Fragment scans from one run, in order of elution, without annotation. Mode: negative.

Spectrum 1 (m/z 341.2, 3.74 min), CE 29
253.2 (I=100)
323.2 (I=37)
287.2 (I=19)
305.1 (I=8)
322.5 (I=6)
171.1 (I=5)

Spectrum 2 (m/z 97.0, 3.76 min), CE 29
96.6 (I=100)
52.8 (I=3)

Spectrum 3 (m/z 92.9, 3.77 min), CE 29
92.8 (I=100)
91.7 (I=9)

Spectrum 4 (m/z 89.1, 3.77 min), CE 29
88.7 (I=100)
75.9 (I=1)
60.9 (I=1)

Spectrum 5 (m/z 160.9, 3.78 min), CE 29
116.8 (I=100)
130.9 (I=46)
132.9 (I=43)
100.8 (I=27)
72.9 (I=19)
160.9 (I=19)
112.9 (I=17)
142.9 (I=17)
88.8 (I=15)
114.9 (I=13)
129.9 (I=10)
82.7 (I=8)
58.7 (I=8)
142.2 (I=8)
96.9 (I=8)
132.2 (I=7)
128.8 (I=6)
70.9 (I=6)
84.7 (I=6)
86.8 (I=6)
102.7 (I=6)
98.8 (I=4)

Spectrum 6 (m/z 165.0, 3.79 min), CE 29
146.8 (I=100)
136.9 (I=36)
148.9 (I=24)
165.0 (I=16)
132.8 (I=12)
120.9 (I=10)
74.7 (I=8)
73.8 (I=8)
147.9 (I=8)
101.9 (I=7)
135.7 (I=5)
92.8 (I=5)
100.9 (I=5)
71.6 (I=4)
86.9 (I=4)

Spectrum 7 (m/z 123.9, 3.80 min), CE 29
61.8 (I=100)
123.9 (I=70)
79.7 (I=66)
78.8 (I=11)
104.9 (I=10)
59.7 (I=7)

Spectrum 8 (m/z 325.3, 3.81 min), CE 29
307.3 (I=100)
263.3 (I=56)
279.2 (I=28)
308.2 (I=17)
264.2 (I=10)
289.3 (I=8)
280.3 (I=5)

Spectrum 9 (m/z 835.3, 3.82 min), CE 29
803.4 (I=100)
771.5 (I=21)
804.5 (I=12)

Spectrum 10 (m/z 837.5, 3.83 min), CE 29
803.5 (I=100)
804.4 (I=45)
771.5 (I=14)
805.4 (I=12)
772.5 (I=8)

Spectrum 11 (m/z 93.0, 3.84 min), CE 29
92.7 (I=100)
73.9 (I=1)
59.9 (I=1)

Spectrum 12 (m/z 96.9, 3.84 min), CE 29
96.8 (I=100)
52.8 (I=3)

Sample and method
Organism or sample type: Nicotiana tabacum
Run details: material: leaf; method: LC-MS negative ion mode, Thermo LTQ; strain: White Burley
Dataset: M-CMV infected Nicotiana tabacum
Accession: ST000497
